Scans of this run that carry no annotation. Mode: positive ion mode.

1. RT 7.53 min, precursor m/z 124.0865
124.092 999
123.090 342
124.224 39
124.276 26

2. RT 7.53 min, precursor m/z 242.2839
155.110 999
183.088 729

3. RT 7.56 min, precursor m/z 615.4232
615.423 999
317.170 772
319.189 257
613.437 210
173.136 184
612.398 175
613.407 152
318.173 123
594.450 117
386.254 108

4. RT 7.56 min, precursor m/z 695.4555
695.461 999
693.463 804
693.421 420
692.454 293
452.364 207
507.345 205
123.080 203
311.286 197
333.201 195
161.099 187

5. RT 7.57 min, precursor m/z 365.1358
365.139 999
105.072 108
363.289 105
125.097 93
213.227 84
259.245 76
249.078 70
97.103 69
323.218 65
239.244 63

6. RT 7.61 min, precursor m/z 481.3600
481.363 999
479.350 261
133.104 145
479.290 134
95.049 98
315.171 90
121.105 88
175.148 88
193.162 88
205.092 84

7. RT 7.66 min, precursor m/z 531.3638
531.359 999
381.186 257
251.051 246
321.236 243
325.129 201
529.346 170
233.111 168
177.055 164
223.058 143
205.046 93

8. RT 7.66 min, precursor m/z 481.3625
481.367 999
479.379 53
225.112 47
101.056 42
479.330 39
461.365 38
235.163 37
209.114 34
97.103 33
135.078 31

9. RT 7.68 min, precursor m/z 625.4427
625.448 999
184.075 562
623.439 278
622.028 267
299.205 214
137.132 161
607.438 151
437.337 141
608.430 135
622.434 134

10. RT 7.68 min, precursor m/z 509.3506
211.131 999
507.326 818
491.359 609
187.145 557
507.372 494
299.256 371
325.273 316
177.165 305
223.164 305
201.165 301

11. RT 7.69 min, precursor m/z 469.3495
469.353 999
467.336 95
157.083 94
239.243 69
411.315 69
175.096 67
213.112 60
149.099 48
221.154 45
177.093 42

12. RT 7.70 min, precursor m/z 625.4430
323.253 999
184.071 450
625.442 376
623.429 371
324.260 255
299.198 175
622.028 162
609.447 144
241.154 141
622.465 141

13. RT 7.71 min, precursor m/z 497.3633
497.361 999
495.362 718
481.370 198
135.078 142
313.269 140
228.166 115
397.275 99
465.326 98
482.345 98
479.345 91

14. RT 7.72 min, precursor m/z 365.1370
365.132 999
323.242 170
251.167 126
337.233 105
296.142 101
311.277 92
284.252 88
233.222 84
205.128 81
349.303 79

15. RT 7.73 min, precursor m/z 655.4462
655.444 999
653.437 636
227.127 486
415.231 345
171.098 324
467.342 318
637.451 310
397.233 269
311.306 246
249.161 244

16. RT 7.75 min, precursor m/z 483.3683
483.367 999
481.366 978
425.342 275
99.045 199
227.127 181
97.067 108
207.112 102
271.232 102
189.115 97
397.301 93

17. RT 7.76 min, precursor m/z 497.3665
495.364 999
313.268 365
171.097 279
179.107 238
227.124 236
477.345 232
99.046 228
195.117 220
481.401 206
91.052 192

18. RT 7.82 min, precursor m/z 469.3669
469.372 999
409.353 878
467.350 757
391.332 706
319.222 565
295.229 504
231.170 494
412.333 464
451.351 464
320.230 444

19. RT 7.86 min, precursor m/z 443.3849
425.380 999
443.383 957
441.371 512
161.130 492
425.327 445
177.164 431
217.191 323
163.150 298
93.071 284
95.085 284

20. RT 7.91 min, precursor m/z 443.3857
441.368 999
251.201 743
425.370 469
153.087 465
135.115 441
113.065 391
426.389 368
191.184 360
407.370 360
341.284 349

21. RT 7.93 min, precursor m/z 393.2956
393.295 999
391.327 63
185.105 57
139.081 54
391.269 53
229.191 51
194.098 48
123.111 47
111.046 44
107.085 42

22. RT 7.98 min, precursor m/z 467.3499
187.146 999
209.116 912
95.083 880
407.345 874
309.277 799
329.247 780
449.352 756
201.160 718
465.350 674
451.365 631

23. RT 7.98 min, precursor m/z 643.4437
227.129 999
387.206 758
483.369 544
625.425 517
199.097 483
369.191 463
455.344 418
213.113 311
643.447 280
469.343 249

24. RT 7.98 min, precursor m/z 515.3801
497.387 999
513.361 536
259.157 455
158.079 438
498.388 405
227.127 403
328.293 337
247.169 314
313.270 257
416.294 257

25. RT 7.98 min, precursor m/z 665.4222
665.419 999
663.451 263
505.343 123
409.183 100
662.442 100
283.266 93
371.218 84
211.091 82
425.380 73
481.348 67

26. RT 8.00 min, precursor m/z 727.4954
471.261 999
453.244 896
483.369 890
227.126 840
435.242 822
283.153 719
691.478 609
725.526 552
724.472 432
265.142 429

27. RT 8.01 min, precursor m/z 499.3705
499.377 999
497.366 801
163.111 209
482.385 151
399.283 134
111.078 117
209.111 110
259.116 106
147.082 104
481.406 104

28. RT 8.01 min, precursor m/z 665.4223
663.473 999
665.420 559
283.262 382
662.460 319
663.409 277
184.064 244
206.126 227
411.246 216
139.121 214
297.140 205

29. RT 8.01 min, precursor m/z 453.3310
453.327 999
451.336 283
151.106 157
153.087 109
283.104 70
151.074 69
107.084 68
169.074 61
205.196 60
97.098 59

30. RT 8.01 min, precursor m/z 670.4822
170.118 999
414.247 714
227.126 397
652.485 377
482.385 368
668.626 335
483.376 263
283.263 247
189.113 237
396.245 209

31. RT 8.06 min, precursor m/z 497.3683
497.366 999
381.274 123
494.354 96
237.174 87
161.131 84
111.119 83
181.083 80
495.335 73
154.064 70
382.295 70

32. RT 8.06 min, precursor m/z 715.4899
459.256 999
713.508 734
457.248 643
439.227 527
417.229 472
441.242 433
95.087 356
267.174 346
269.183 336
385.242 327

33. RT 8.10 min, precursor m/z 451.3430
451.343 999
449.326 474
121.104 82
171.101 82
257.228 82
211.139 79
281.232 77
187.151 73
177.089 65
209.118 64

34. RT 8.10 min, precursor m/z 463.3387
463.339 999
209.115 291
461.328 167
183.100 156
427.357 141
461.351 141
361.274 124
409.343 123
99.043 119
446.373 114

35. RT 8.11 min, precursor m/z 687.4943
685.460 999
431.262 500
414.260 473
389.233 459
413.256 435
227.126 337
477.348 310
313.265 299
179.104 289
510.391 286

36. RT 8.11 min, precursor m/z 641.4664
639.448 999
373.220 603
641.466 535
639.517 408
227.126 374
245.142 335
167.105 249
356.222 249
247.170 235
170.117 232

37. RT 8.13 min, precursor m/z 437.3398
437.342 999
419.326 249
183.142 230
299.226 200
243.227 182
109.097 180
161.096 166
403.306 166
421.183 163
435.347 159

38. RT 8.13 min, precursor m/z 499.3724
499.377 999
497.356 297
483.367 280
465.358 276
459.320 204
227.129 168
195.099 166
177.087 146
145.103 129
178.131 125

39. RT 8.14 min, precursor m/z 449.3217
449.324 999
337.271 110
193.123 104
433.371 71
109.069 70
333.202 69
127.115 63
195.144 62
447.359 58
173.099 57

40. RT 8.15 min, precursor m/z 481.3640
481.363 999
465.355 442
479.361 285
209.121 183
339.321 154
95.049 120
167.107 119
461.375 94
464.421 93
233.117 89

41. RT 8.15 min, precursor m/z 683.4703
227.127 999
495.372 581
681.474 418
415.231 364
665.461 348
401.212 316
683.473 230
397.233 207
177.129 187
425.252 170

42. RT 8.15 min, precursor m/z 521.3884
521.385 999
519.359 233
519.328 231
519.388 162
120.094 143
518.360 138
269.283 133
236.129 132
189.086 130
139.110 127

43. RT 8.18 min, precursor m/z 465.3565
463.334 999
407.367 288
207.100 281
465.355 263
111.084 220
189.088 215
182.126 197
148.122 194
246.243 174
349.154 167

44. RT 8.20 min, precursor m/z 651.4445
651.450 999
649.448 371
649.429 365
211.089 177
161.131 124
648.453 122
227.123 110
649.524 107
409.339 106
183.099 96

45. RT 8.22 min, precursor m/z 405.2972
405.297 999
149.057 106
121.100 42
205.084 35
135.078 34
135.128 34
211.142 34
229.190 33
403.189 33
168.101 32

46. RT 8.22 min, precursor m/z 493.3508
493.355 999
491.379 381
405.300 323
191.114 319
491.341 255
490.332 213
195.138 211
192.139 209
491.315 196
279.238 180

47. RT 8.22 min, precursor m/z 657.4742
657.473 999
655.464 812
369.225 808
355.220 678
509.396 664
189.119 586
245.130 525
193.118 482
637.462 465
313.274 456

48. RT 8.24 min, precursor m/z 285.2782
285.274 999
249.177 134
145.121 121
267.202 103
179.137 98
189.129 74
221.151 67
283.279 65
271.216 43

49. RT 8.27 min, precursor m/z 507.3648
507.365 999
223.136 179
505.360 93
179.108 72
229.143 67
313.266 65
491.379 60
229.160 57
282.284 54
489.303 49

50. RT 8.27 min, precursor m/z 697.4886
415.235 999
227.128 905
509.387 787
679.485 416
397.221 327
401.226 310
189.111 284
680.480 282
695.496 212
171.098 197

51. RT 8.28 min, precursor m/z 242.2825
242.282 999
195.136 139

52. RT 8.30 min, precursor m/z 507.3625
507.366 999
251.125 139
282.282 109
135.080 100
254.242 80
187.139 77
189.091 67
505.360 66
175.151 61
211.148 60

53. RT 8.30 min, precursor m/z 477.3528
477.355 999
475.333 64
191.110 59
165.046 58
229.056 57
279.228 57
402.367 56
225.112 55
243.129 54
97.104 52

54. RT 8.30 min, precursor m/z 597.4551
597.448 999
579.439 378
580.445 323
435.323 178
203.178 167
137.128 165
135.114 160
161.126 159
595.490 159
449.335 150

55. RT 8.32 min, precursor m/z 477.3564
477.354 999
151.109 120
475.330 118
321.180 109
442.365 106
236.127 104
423.363 97
109.066 94
160.119 94
193.199 93

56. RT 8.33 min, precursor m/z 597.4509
595.486 999
137.133 948
579.431 936
597.453 884
170.116 869
580.446 589
188.127 547
293.205 519
189.130 452
187.110 360

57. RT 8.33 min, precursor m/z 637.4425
637.440 999
635.430 283
95.086 127
165.088 106
221.162 91
249.148 87
127.080 87
111.077 82
279.206 81
634.492 76

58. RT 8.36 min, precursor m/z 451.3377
451.339 999
176.111 140
177.118 130
185.133 113
181.117 96
449.196 96
403.319 88
223.109 87
209.192 85
349.329 80

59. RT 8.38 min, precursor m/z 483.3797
483.381 999
211.132 385
195.140 173
193.123 165
481.383 161
99.042 148
165.090 93
177.125 88
82.072 87
481.239 79

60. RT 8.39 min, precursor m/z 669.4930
283.261 999
311.291 556
227.125 524
667.478 435
387.236 329
669.497 294
339.280 268
312.303 234
245.136 220
417.257 220

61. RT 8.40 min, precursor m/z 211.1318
211.135 999
193.120 619
175.113 304
99.044 295
113.063 148
81.071 131
93.069 119
157.103 119
149.060 102
194.129 74

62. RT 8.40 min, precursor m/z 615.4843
455.369 999
597.467 941
359.239 647
360.247 438
239.229 379
313.269 379
456.375 318
143.104 310
183.099 298
613.434 285

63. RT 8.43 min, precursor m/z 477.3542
477.352 999
193.122 62
475.342 50
238.178 32
121.105 29
459.370 28
149.126 28
177.129 27
209.087 27
175.075 26

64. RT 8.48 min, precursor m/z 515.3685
515.373 999
233.114 751
261.146 361
235.128 190
234.117 131
459.265 102
513.383 100
241.167 98
313.270 98
127.075 94

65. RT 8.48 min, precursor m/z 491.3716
491.365 999
235.130 593
489.353 574
177.164 105
189.087 96
236.136 89
207.133 64
143.104 63
193.115 58
133.102 53

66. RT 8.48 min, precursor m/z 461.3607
461.360 999
205.118 127
459.347 58
109.062 41
206.126 40
443.370 26
127.113 25
139.112 24
109.108 24
386.349 22

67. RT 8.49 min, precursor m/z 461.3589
461.357 999
205.117 180
459.343 70
443.387 61
189.163 54
175.109 48
441.368 44
123.112 41
183.138 40
127.080 40

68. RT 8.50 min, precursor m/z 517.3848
517.387 999
261.143 488
515.364 393
262.153 267
233.111 243
235.132 94
263.126 82
149.096 80
457.336 66
397.327 65

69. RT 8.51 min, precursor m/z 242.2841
242.286 999
173.133 180

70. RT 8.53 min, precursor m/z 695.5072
439.264 999
693.507 746
695.516 671
311.291 599
361.230 482
227.127 472
171.102 438
309.279 421
199.112 332
310.278 329

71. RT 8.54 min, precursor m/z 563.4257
563.427 999
307.184 963
310.310 472
561.406 460
561.327 380
308.193 318
560.405 180
205.204 156
183.117 151
319.188 151

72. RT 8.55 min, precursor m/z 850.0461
808.001 999
850.051 977
847.570 406
245.934 246
809.003 214
846.574 209
125.093 170
367.201 170
123.120 169
241.963 164

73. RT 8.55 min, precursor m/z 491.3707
491.366 999
235.127 572
488.376 290
489.349 267
189.094 165
209.115 160
488.452 157
180.068 131
161.098 129
177.081 129

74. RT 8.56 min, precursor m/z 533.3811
533.380 999
531.362 45
279.153 27
282.282 20
300.285 19
167.109 17
205.085 17
251.130 17
137.128 16
159.118 16

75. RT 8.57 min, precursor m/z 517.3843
517.392 999
261.150 271
515.361 150
185.134 148
263.155 122
515.413 122
215.146 92
277.226 92
118.123 82
236.130 82

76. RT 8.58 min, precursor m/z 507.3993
505.386 999
507.396 461
251.157 387
492.410 350
235.137 346
181.085 316
99.120 286
223.123 286
189.089 276
167.108 272

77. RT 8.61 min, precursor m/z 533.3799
533.381 999
531.400 56
95.051 33
531.368 31
177.088 30
95.083 29
282.276 27
93.065 26
254.253 24
515.395 23

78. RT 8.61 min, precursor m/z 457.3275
457.324 999
201.086 349
455.393 194
107.087 143
439.365 123
95.087 101
436.382 93
101.068 85
119.085 82
437.375 82

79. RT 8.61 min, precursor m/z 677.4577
677.460 999
675.469 321
87.042 256
233.181 205
203.131 180
674.473 150
419.238 129
269.243 128
187.153 84
241.222 81

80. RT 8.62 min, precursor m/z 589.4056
589.410 999
307.188 113
335.175 101
269.256 72
255.228 71
573.480 71
289.181 66
310.213 66
317.176 62
587.435 62

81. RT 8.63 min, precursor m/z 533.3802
533.379 999
531.375 63
95.083 22
93.064 16
152.120 15
197.161 14
121.097 13
209.117 13
260.179 13
316.252 13

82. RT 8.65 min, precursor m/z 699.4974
697.554 999
697.509 702
401.226 432
124.090 374
197.137 359
416.233 355
280.268 351
161.132 343
418.231 332
367.237 328

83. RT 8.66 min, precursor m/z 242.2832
242.281 999
145.142 254
225.106 247
123.076 235
115.073 170
103.065 167
223.133 124

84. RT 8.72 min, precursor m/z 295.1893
295.185 999
195.102 832
277.178 819
183.103 748
167.106 531
278.191 372
119.082 310
213.109 279
259.173 279
249.178 258

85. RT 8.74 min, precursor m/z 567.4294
295.190 999
183.101 457
567.428 293
411.354 269
282.280 183
310.308 169
277.177 158
149.098 152
296.187 152
165.093 147

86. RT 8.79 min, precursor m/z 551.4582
551.461 999
279.199 208
549.406 180
299.257 179
285.242 172
295.184 167
167.074 153
223.133 138
209.113 126
277.183 125

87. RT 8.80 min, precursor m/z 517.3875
261.145 999
515.373 701
233.111 459
262.179 185
143.106 170
515.306 163
172.130 158
153.091 152
235.127 152
161.099 149

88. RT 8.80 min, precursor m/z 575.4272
317.172 999
573.411 594
319.185 553
575.424 545
320.190 163
318.175 126
293.169 54
277.168 40
291.162 39
311.261 36

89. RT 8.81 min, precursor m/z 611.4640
423.360 999
295.193 586
424.380 241
183.101 217
609.491 212
611.466 161
158.095 125
343.298 124
235.172 123
167.105 105

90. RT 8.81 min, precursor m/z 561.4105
561.407 999
308.299 395
559.431 213
277.141 205
309.299 205
559.372 161
558.434 156
167.112 132
183.103 132
278.147 130

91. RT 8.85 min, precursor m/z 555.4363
211.132 999
552.471 158
193.122 138
175.112 112
299.258 105
212.143 84
275.164 71
299.166 62
165.126 61
536.517 59

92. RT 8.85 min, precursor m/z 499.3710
499.373 999
243.132 190
113.025 183
97.063 177
177.120 164
169.085 155
479.404 140
223.175 133
227.199 133
225.185 124

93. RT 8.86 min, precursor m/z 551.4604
551.462 999
211.128 160
533.438 99
267.161 96
193.119 83
536.542 79
299.258 75
549.407 73
312.326 67
183.098 55

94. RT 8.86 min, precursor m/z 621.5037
621.502 999
540.002 280
619.492 190
124.083 189
618.432 159
183.102 143
369.254 123
619.446 122
289.940 108
246.923 106

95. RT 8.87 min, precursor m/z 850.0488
808.008 999
850.042 356
675.993 272
809.000 215
847.604 214
810.008 140
161.132 109
847.531 104
151.111 90
319.923 90

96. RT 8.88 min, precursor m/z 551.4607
551.464 999
211.129 175
297.203 124
193.122 104
299.304 97
549.411 90
261.190 85
295.189 67
293.220 67
296.294 67

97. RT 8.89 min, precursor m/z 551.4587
551.459 999
211.131 278
193.125 117
297.204 113
199.132 110
549.412 94
535.420 89
259.167 78
313.271 76
536.528 74

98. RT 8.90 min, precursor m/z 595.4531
595.457 999
310.313 699
577.450 599
593.605 599
593.441 463
343.298 317
409.355 303
177.162 288
299.181 282
171.113 266

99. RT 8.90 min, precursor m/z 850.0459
807.999 999
850.036 265
809.001 233
847.547 204
847.604 166
143.106 145
294.212 132
295.218 109
451.951 106
696.010 106

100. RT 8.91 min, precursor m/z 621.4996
621.495 999
619.453 345
109.102 157
618.458 144
619.380 138
279.180 111
321.243 109
618.421 102
270.237 94
267.937 83

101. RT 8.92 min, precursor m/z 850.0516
807.994 999
850.052 292
808.984 189
675.970 162
337.215 136
185.948 113
125.093 106
847.597 99
203.129 92
234.165 91

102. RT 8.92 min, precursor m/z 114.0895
114.091 999
114.245 56
114.323 44

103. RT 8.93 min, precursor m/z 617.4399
617.437 999
333.169 135
615.435 129
281.244 121
149.093 78
411.358 78
361.233 71
187.098 69
410.345 68
409.355 66

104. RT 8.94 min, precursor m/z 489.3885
489.389 999
205.117 280
206.117 77
219.141 63
189.171 62
111.115 53
183.104 53
487.346 53
198.140 46
460.384 45

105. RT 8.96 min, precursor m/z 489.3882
489.389 999
205.117 388
144.093 138
487.335 125
235.173 113
487.375 98
171.136 92
283.151 85
205.077 83
378.327 83

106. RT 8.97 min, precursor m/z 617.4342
617.438 999
282.276 98
344.226 94
333.163 89
615.431 83
363.210 81
334.176 78
614.448 70
274.139 69
516.337 69

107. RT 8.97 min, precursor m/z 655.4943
411.361 999
412.366 245
653.521 103
293.169 98
655.494 77
401.221 73
99.080 70
373.228 70
275.158 64
400.220 57

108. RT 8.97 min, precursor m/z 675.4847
673.463 999
675.482 919
255.234 443
281.247 306
183.100 218
417.216 211
391.241 201
167.103 185
419.248 185
249.140 177

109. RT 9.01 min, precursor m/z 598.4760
411.361 999
412.362 350
209.118 209
167.107 139
195.102 130
293.179 103
237.159 101
163.107 94
317.170 84
598.472 84

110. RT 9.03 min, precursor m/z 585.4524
411.360 999
412.360 286
397.341 133
413.371 101
124.085 74
181.121 60
585.456 46
317.172 45
528.386 43
583.422 41

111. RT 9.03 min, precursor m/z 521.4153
209.115 999
235.130 758
519.401 546
179.107 505
521.418 460
268.258 415
519.353 306
93.064 235
139.110 212
300.298 208

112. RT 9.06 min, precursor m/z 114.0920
114.091 999
113.069 136

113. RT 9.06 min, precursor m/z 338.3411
121.101 999
97.101 989
261.200 676
193.105 624
266.291 614
271.111 583
133.105 520
299.072 520
268.243 510
153.126 500

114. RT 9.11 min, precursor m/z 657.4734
657.470 999
411.364 905
401.236 849
654.600 311
412.369 298
402.225 201
654.528 155
636.613 148
655.536 137
157.101 114

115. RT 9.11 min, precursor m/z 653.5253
653.527 999
411.361 521
401.233 184
177.127 151
651.457 105
111.078 95
248.239 90
379.242 79
167.104 77
183.103 77

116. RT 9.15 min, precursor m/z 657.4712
401.228 999
657.475 618
411.361 316
402.236 287
654.547 152
655.487 103
655.525 92
262.248 85
655.625 81
267.123 78

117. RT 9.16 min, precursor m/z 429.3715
429.367 999
165.092 551
183.123 223
427.310 205
411.359 192
427.403 177
177.089 173
147.081 168
393.355 160
205.117 153

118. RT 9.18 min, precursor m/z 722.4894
663.453 999
664.465 491
495.264 419
439.207 415
607.383 266
551.327 232
383.141 177
327.075 158
552.329 152
608.384 143

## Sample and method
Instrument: maXis
Run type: blank
Title: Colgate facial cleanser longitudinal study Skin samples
